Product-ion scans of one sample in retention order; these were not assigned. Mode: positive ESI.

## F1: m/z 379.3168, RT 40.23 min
361.3223	100
343.3181	14
323.2758	10
333.3104	9
295.2787	8
319.1555	8
362.3851	7
111.1123	6
109.1087	6
351.3448	5
211.2018	5
267.2022	5
165.1893	4
125.0881	4

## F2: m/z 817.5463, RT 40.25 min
688.3480	100
505.1644	36
632.5604	30
433.1985	26
799.5179	21
534.2696	19
800.6735	19
479.3053	17
744.5211	16
757.5858	10
516.0863	8
759.5662	7
184.0151	5
786.7416	5

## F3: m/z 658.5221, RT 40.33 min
546.4568	100
475.4457	49
630.6146	11
138.0159	4

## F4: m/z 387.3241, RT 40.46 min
201.0544	100
173.0282	13
219.0389	10
369.3646	9
243.1823	9
217.1123	6

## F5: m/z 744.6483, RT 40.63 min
459.3597	100
433.2808	76
460.2666	76
432.2568	75
405.1858	73
183.9149	64
434.2756	60
431.3055	58
406.1362	57
726.4348	51
685.5002	45
603.6475	44
727.5328	39
311.2796	29

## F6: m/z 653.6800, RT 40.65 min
327.3641	100
328.3160	60
326.3198	54
635.6283	12
636.5707	10
595.4203	7
597.1445	6

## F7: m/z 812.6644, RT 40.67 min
487.3566	100
326.3278	43
431.3127	16
627.6890	11
794.5643	4

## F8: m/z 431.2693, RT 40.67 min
375.2083	100
431.2708	22
98.9839	17
319.1454	11
208.9531	7
311.2948	5
149.0236	5

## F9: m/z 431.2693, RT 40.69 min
375.2173	100
413.3735	11
320.9282	10
125.0406	8
289.1991	6
311.3570	6
307.2516	5
141.1161	5
349.4275	5
318.9851	5
343.1312	4

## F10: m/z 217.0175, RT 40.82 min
157.0591	100
199.0963	98
173.0726	87
155.0990	56
175.9849	41
111.0087	17
174.9837	15
115.0861	15
158.1202	13
130.0739	8
189.1578	7
114.0950	7
147.1277	6
161.1879	6

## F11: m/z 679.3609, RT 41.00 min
662.5253	100
661.6260	95
619.5423	32
621.6884	32
605.6931	28
623.5079	23
660.9620	22
637.0251	19
591.6458	18
618.5325	17
177.0894	17
603.6480	15
309.7623	15
561.4364	14

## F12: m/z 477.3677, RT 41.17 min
459.4848	100
460.3514	29
417.3575	8
419.4952	7
421.4315	7
418.3630	5
415.4245	4
458.6657	4

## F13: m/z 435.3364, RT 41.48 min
417.4074	100
377.4510	50
276.1590	37
418.4241	28
127.0604	27
277.1722	26
142.0591	26
85.0549	25
141.0358	25
295.1915	24
291.1226	21
309.2570	21
323.0632	21
290.2226	20

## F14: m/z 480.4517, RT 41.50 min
462.4507	100
463.4383	51
140.0324	41
435.4185	20
421.2898	16
422.4966	14
472.1207	14
461.5426	10
434.5320	10
437.2789	9
405.7010	8
420.3091	8
424.5079	8
395.1729	8

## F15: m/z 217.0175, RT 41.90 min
157.0800	100
199.0913	71
173.0968	60
155.0618	55
175.8418	14
174.9854	13
129.0029	12
159.1812	8
199.9896	7
133.0723	7
157.9290	6
198.1242	6
115.0557	6
83.0653	5

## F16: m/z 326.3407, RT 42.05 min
308.2364	100
309.2871	59
266.0913	50
251.0139	50
290.3028	33
266.9940	19
298.3532	19
268.2416	19
284.3401	19
207.0070	13
270.2901	10
241.1150	9
116.1277	8
123.0468	8

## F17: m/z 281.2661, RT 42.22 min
265.2039	100
264.2709	88
247.2088	71
263.2385	49
246.1964	33
245.1762	22
184.2172	9
198.1471	9
135.0458	7
221.2526	7
121.0851	7
123.0999	6
108.9854	6
223.2659	6

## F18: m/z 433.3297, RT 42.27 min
289.1210	100
275.0942	87
141.0731	79
127.0450	70
85.0502	47
307.1720	25
293.1680	24
148.9710	13
415.4351	5

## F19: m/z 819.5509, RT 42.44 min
634.6284	100
481.3676	88
801.5964	44
459.2736	27
633.6451	21
507.2883	18
433.3596	12
647.7119	9
431.3517	9
761.1228	9
759.6045	7
457.3014	7
339.3775	7
763.3408	6

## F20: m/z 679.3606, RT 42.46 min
661.6208	100
662.5881	99
619.7023	58
184.1312	29
623.5120	26
507.5261	24
643.6647	18
618.9786	17
567.3398	16
549.5915	14
570.0084	14
626.4116	13
617.6122	13
560.4635	13

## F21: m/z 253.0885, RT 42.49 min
235.1803	100
195.0343	63
210.9652	62
193.0216	34
58.9853	27
196.1406	21
236.1506	18
217.2025	13
137.1334	10
169.0674	10
151.0591	9
197.1356	8
138.1783	7
207.2281	7

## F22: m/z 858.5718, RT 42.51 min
799.5649	100
673.7020	78
283.0662	55
771.6732	53
840.9550	39
598.6686	28
503.2147	25
800.6844	22
576.6545	21
841.9215	14
659.6615	14
284.0772	12
184.1309	11
827.0488	9

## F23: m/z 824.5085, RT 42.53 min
588.4597	100
587.4703	79
806.6700	50
768.4883	48
606.4577	47
605.4081	43
369.1799	27
368.1202	22
767.5612	22
586.4586	22
387.1708	16
386.2191	16
382.2072	9
326.1866	9

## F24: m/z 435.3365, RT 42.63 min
417.3714	100
377.3587	50
141.0132	43
290.2219	33
142.0104	32
277.1345	32
291.1962	30
127.0542	28
85.0196	27
276.1270	27
128.0288	22
418.3543	22
289.1950	20
322.9594	18

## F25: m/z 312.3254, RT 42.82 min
294.1568	100
295.2138	51
252.1309	15
254.1221	15
238.2974	13
270.1645	8
227.0459	7
239.1734	7
123.0451	6
151.0296	6
95.0903	5
234.2022	5
110.9834	5
267.1595	5

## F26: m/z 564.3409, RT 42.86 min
219.1743	100
260.1643	28
346.1760	22

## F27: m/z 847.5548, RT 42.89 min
219.1743	100
205.1586	20
552.3422	15
334.1765	7
770.5091	7
97.0648	5
163.1123	4

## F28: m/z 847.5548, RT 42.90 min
770.4997	100
552.4084	72
662.6620	30
219.0903	18
812.5313	7
798.6097	7
661.6375	6
829.4836	4

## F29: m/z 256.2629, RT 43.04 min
239.2208	100
238.1567	82
221.2059	27
196.1180	22
220.2800	21
102.0606	14
88.0951	10
100.1334	9
154.0334	9
200.2473	8
172.1839	8
210.1408	8
158.1448	8
139.0500	7

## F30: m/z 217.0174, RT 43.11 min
157.0238	100
199.0732	70
173.0638	66
155.0089	62
111.0723	18
176.0592	13
147.1914	10
174.9135	9
159.1911	7
200.2143	7
158.0853	6
198.2400	6

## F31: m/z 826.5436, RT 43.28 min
627.6364	100
808.7874	24
725.7448	21
767.6331	9
605.7418	9
221.9859	9
741.9785	8
766.6137	7
183.9212	7
782.2625	6
790.8282	6
544.4329	6
619.6683	6
641.6451	6

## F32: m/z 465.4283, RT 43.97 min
393.3705	100
375.4001	92
411.3754	34
447.4586	30
357.4182	8
297.2550	7
419.4447	7
448.3506	6
391.4375	6
283.2629	6
405.3950	5
281.2483	5

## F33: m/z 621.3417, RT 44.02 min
621.3492	100
415.1802	22
225.0677	11
509.1853	9
239.0835	9
229.0991	7
337.1931	6
271.2060	5
279.1145	5
453.1229	4
335.1773	4
433.1544	4
223.0521	3
227.2008	3

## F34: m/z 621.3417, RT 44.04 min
415.2086	100
565.3102	82
509.2277	33
239.0416	19
224.9951	17
337.2035	15
335.1866	13
229.0630	10
271.1804	10
227.1516	9
433.1815	8
161.0037	6
279.0999	5
241.1935	5

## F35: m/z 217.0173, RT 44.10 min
157.0940	100
155.0845	97
173.1104	67
199.1097	54
176.0109	28
114.1402	16
158.0591	11
119.0379	11
121.1510	10
115.1222	9
139.9317	8
111.0734	7
129.1204	7
131.0130	6

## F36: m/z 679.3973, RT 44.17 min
621.3466	100
184.0733	75
185.0769	18
186.0784	16
203.1074	6
549.5052	5
545.7697	5
537.1250	4
184.0078	4

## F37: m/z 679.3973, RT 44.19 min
621.4441	100
661.5994	17
662.5359	15
340.3873	9
619.6306	7
184.0504	6
620.7379	5
660.4521	5
185.0937	4
537.2148	4

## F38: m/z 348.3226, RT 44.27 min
330.3680	100
331.3293	40
288.2817	27
179.1350	21
302.2538	16
137.1006	16
319.2473	13
175.1998	13
305.2570	12
123.1254	12
152.0374	12
290.3375	11
212.1272	10
313.3432	10

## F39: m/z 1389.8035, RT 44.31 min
1371.8488	100
1367.7391	73
1304.6420	58
929.7247	54
1229.4777	50
1347.6066	48
948.2172	47
1045.6156	43
1362.9761	35
1353.8942	34
1022.8230	33
1330.2294	30
512.2587	28
1097.0549	27

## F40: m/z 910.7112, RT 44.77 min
650.5718	100
791.6671	91
649.5919	58
648.6042	34
825.4138	30
283.0182	22
893.5836	22
823.5401	21
892.7188	18
826.7147	18
651.6547	16
851.6865	15
628.4808	13
853.5613	12

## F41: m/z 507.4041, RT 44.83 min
489.4346	100
490.5374	18
449.2310	8
498.5179	7
447.4797	7
435.4193	7
450.2554	6
451.4319	6
448.2485	5
433.4227	4
242.9191	4

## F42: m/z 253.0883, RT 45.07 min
235.1257	100
195.0061	98
211.0363	52
193.0694	40
59.0809	29
195.9654	26
236.1699	13
207.2354	9
217.2057	9
138.0493	8
151.0726	5
169.1149	5
165.2053	4

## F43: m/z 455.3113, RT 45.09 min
437.4698	100
436.4873	41
395.1992	40
315.2271	25
438.4376	24
329.1363	19
154.9798	18
419.4451	17
312.3393	13
356.4144	10
399.1987	10
267.2497	9
300.3252	8
371.6695	7

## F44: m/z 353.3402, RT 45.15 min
353.3384	100
299.2946	90
95.0854	11
109.1012	11
281.2840	10
97.1011	9
123.1169	8
111.1168	7
137.1325	4

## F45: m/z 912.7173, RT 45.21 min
894.6719	100
825.7544	81
792.6752	76
853.4924	61
793.7522	58
750.6501	46
670.6340	44
600.2864	42
791.6921	40
358.2728	37
836.5299	30
852.4352	26
313.3322	26
521.3303	24

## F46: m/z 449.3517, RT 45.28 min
141.0888	100
142.0807	74
291.1897	70
290.1944	64
309.2303	62
308.2517	53
431.4932	48
85.0693	44
99.0631	29
289.1387	28
143.0957	18
86.0371	16
100.1105	14
307.2468	14

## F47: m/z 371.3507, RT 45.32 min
353.2802	100
329.0035	71
355.0694	26
259.1897	23
195.0153	20
311.0753	12
241.1310	10
295.1263	9
128.9610	8
227.2408	7
147.0369	7
315.3477	6
330.0966	6
245.2502	6

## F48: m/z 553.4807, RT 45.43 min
481.4709	100
535.5186	40
463.4621	14
409.3997	9

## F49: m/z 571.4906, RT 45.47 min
553.5283	100
515.3527	34
554.4905	12
431.2406	10
562.9384	6
552.6495	6

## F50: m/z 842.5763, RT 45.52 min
500.6571	100
657.9637	90
262.2874	68
518.5319	64
680.6250	59
782.7381	57
784.7108	55
757.8469	54
393.1470	52
741.5226	50
742.4695	47
184.0224	40
700.6768	37
754.8873	36

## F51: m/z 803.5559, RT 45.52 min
219.1745	100
220.1779	75
221.1809	18
184.0734	7

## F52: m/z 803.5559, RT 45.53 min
219.0983	100
220.0912	83
786.5232	31
221.0947	19
785.7995	10
203.0816	7
730.4586	6
204.0650	6
729.6901	5

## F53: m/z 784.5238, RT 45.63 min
184.0732	100
219.1746	22
220.1773	15
340.2928	7
120.9662	7
203.1430	7
346.1743	6
313.2749	6
260.1636	6
146.9823	6
599.5055	5
445.2314	5
339.2886	5
326.2777	4

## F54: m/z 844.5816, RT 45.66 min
659.7130	100
788.5839	56
520.6931	51
264.2272	38
672.5551	33
826.5505	28
502.5919	21
724.6199	19
784.8097	16
626.3516	15
723.7703	12
743.5696	12
827.5500	12
562.4839	10

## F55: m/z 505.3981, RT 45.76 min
487.5562	100
488.4112	38
496.9910	24
433.4679	13
461.5169	10
469.5423	10
447.3866	9
444.0501	8
445.5408	7
249.0268	7
449.4301	7
463.4865	7
370.9336	6
416.7283	6

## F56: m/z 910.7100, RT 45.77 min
474.1740	100
650.6465	90
692.4639	65
648.6038	56
649.6204	52
791.6868	40
473.2628	34
691.7844	30
282.9558	22
693.4893	19
651.6614	17
284.9826	17
627.7467	16
628.6844	15

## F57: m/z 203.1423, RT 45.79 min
185.0509	100
121.0711	54
161.0776	54
175.1393	44
143.0449	41
147.1261	38
161.8240	24
119.0208	19
142.0898	18
157.0080	15
188.0990	14
71.0920	12
160.1291	12
116.0857	11

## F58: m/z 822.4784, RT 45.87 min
604.3466	100
623.5541	25
766.5043	24
804.6041	21
763.5166	16
484.3214	16
385.9043	16
637.5685	15
762.6098	10
460.3699	10
724.5657	10
483.3887	10
586.3090	9
459.2990	7

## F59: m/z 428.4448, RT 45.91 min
352.3959	100
410.4343	46
356.3915	45
392.4446	27
340.9755	7
411.4145	5
353.4080	5

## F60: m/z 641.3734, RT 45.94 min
623.5954	100
194.9311	86
624.5663	75
517.3909	62
583.5450	29
267.2092	17
581.4398	15
495.4417	14
622.6859	13
298.2429	12
367.2881	12
585.4262	10
606.4614	10
567.1704	9

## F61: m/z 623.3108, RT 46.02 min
267.1873	100
606.3399	98
322.0163	71
605.6811	53
567.3075	36
604.6215	17
563.4490	11
511.3151	11
249.2311	9
564.7575	6
566.5864	6
587.5430	6
565.5298	6
510.2767	5

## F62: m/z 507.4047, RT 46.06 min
489.5173	100
490.5006	18
471.6680	9
449.7756	8
447.4594	7
488.7787	6
448.4507	5

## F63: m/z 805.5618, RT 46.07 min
588.3579	100
370.1780	59
241.0799	9

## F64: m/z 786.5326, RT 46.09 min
183.9737	100
768.6473	98
601.6251	96
769.6373	26
701.5626	21
730.5321	17
726.7365	12
767.6665	10
727.6260	9
744.4759	9
600.6769	8
663.5706	8
751.6013	7
728.6666	7

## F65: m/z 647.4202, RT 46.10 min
591.3594	100
647.4227	86
535.2975	54
479.2349	6

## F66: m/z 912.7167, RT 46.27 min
793.6316	100
287.0336	73
632.2596	66
652.7465	60
792.6249	47
726.6174	36
826.6035	34
894.7123	31
825.6632	25
651.7419	23
827.6448	22
853.5376	22
828.6976	19
791.5587	17

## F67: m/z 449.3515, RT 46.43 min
290.1953	100
291.1454	92
141.0469	87
142.0805	70
289.1433	42
85.0287	36
431.4352	31
99.0346	30
309.1667	29
308.1710	20
143.0647	18
100.1371	16
86.0113	16
391.3798	14

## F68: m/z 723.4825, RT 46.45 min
664.5294	100
364.2224	22
365.2477	17
647.4556	16
705.5382	11
362.2160	8
363.2530	6
540.6168	5
360.3211	4

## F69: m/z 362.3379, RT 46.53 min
302.2497	100
306.2269	42
307.2585	34
325.7740	33
343.3662	33
95.0823	31
264.2932	28
205.1162	28
275.2359	27
137.0974	26
221.1836	24
320.2651	23
281.0324	23
305.3260	22

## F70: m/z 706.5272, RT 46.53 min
184.0733	100
185.0770	24
186.0776	10

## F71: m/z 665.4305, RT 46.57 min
647.4221	100
591.3591	71
535.2972	64
479.2346	45
497.2426	36
423.1724	14
439.2030	12
495.2649	9
441.1811	8
383.1412	7
553.3042	6

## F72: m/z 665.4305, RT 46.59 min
647.5026	100
609.4035	34
591.4331	13

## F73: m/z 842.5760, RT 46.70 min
741.5629	100
657.7825	76
726.6566	69
825.5756	68
782.9641	55
463.3094	50
487.1791	48
824.5659	44
393.1519	39
783.7722	37
757.6288	37
742.5961	25
784.7074	21
658.6169	21

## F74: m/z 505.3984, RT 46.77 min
488.4845	100
469.4756	49
459.4918	38
445.5331	34
463.7117	29
486.3743	28
335.4160	26
391.4278	22
433.4556	21
235.1550	18
431.5018	18
319.3945	17
449.2747	17
461.0015	12

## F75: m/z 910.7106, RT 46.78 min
650.6097	100
648.6701	40
892.7632	38
649.6107	38
283.0486	36
726.6314	30
867.7259	28
825.7449	28
651.6590	28
826.5040	26
800.7590	25
893.5620	22
850.7038	22
628.5175	21

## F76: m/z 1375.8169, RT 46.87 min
1357.7518	100
1108.8807	91
1331.0699	79
1291.7305	64
1358.8976	63
946.4526	60
401.3456	57
900.4612	54
727.6969	53
1346.4763	52
644.6673	49
1122.0416	49
651.3566	44
837.4866	37

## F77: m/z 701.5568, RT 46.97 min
183.9678	100
683.5637	15
642.5356	13
641.7770	4

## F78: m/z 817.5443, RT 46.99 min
219.1743	100
198.9742	56
184.0732	11
537.2567	6
163.1115	5
515.2759	4
216.9847	4

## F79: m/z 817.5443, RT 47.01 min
219.1124	100
744.5934	52
688.3420	32
817.5550	26
743.9241	18
198.8837	13
576.3749	11
632.3517	10
526.2486	10
799.6801	7
535.5504	7
203.1155	5
800.6765	4

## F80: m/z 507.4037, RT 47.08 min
489.4218	100
471.4802	17
447.3977	16
490.4854	15
327.2917	15
207.1753	13
451.4316	7
409.4983	7
224.9238	7
488.4110	7
461.4436	6
450.0598	5
435.3984	5
449.3998	5

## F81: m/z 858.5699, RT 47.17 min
184.0734	100
207.9981	24
283.0186	18
675.5358	7
799.5286	6
673.5114	5
794.4629	4
508.9720	4
206.2383	4
303.0380	4
576.5089	4

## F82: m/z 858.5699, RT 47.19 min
673.7449	100
771.5779	90
598.5820	71
799.7849	62
840.8853	60
841.6900	47
659.7421	47
503.2915	46
184.0496	39
800.5912	38
840.0430	26
814.9612	26
283.0409	24
822.9227	24

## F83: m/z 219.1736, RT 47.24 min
149.1704	100
201.1792	80
135.0363	79
203.2061	68
163.0957	57
121.1384	52
137.0743	48
177.2100	46
159.1303	34
123.1002	28
202.1367	21
93.0342	20
162.1227	18
173.2123	14

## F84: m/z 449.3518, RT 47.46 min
291.1774	100
290.1676	95
141.0520	76
142.0602	73
431.4714	42
289.1245	42
85.0286	32
309.2088	28
99.0628	27
308.2140	25
149.0453	18
86.0778	15
143.0986	15
149.9561	13

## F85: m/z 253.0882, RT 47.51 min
235.2340	100
194.9883	99
210.9769	52
58.9994	38
192.9894	35
217.1525	20
196.0828	18
236.2112	17
137.1065	7
123.0903	6
138.1658	6
218.1954	6
225.1677	5
177.0691	5

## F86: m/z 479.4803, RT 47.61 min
407.3755	100
389.3744	97
461.4540	54
151.0379	46
425.3723	35
193.1318	34
109.0335	31
443.4504	30
125.0033	28
123.0212	27
111.0170	23
137.0294	21
165.0652	21
179.1554	18

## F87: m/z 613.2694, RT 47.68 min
596.2325	100
239.1649	63
339.9822	32
595.3207	22
327.2503	6

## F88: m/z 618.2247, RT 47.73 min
599.5135	100
600.5315	58
559.5811	18
601.5345	17
558.4734	14
581.5842	11
557.4180	10
555.5571	8
556.5592	7
576.1472	7
582.6418	7
445.4240	7
574.4520	6
523.3527	6

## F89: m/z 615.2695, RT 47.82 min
598.0661	100
239.2250	31
342.0266	14
241.1963	10
240.2828	9
340.0070	6
341.0191	6
596.4951	5

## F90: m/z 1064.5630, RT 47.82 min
901.6037	100
902.6094	49
900.5984	11
659.5294	6
927.1651	5
458.1401	5
932.2884	4
365.8515	4
729.7492	4

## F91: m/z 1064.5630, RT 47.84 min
901.7672	100
902.7734	48
979.6304	37
903.7278	24
1046.8796	22
672.7313	15
1004.7921	13
819.5580	13
961.1074	12
937.7686	12
681.4448	11
1005.7586	11
1018.4760	11
410.2857	11

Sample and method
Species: Homo sapiens
Mass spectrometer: LTQ Orbitrap Velos
Preparation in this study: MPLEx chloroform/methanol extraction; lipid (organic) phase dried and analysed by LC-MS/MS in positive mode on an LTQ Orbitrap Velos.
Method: lipidomics, positive mode
Material: Calu-3 2B4 cells
Treatment: MERS-CoV delta35 mutant infection
Time: 18 hours
Data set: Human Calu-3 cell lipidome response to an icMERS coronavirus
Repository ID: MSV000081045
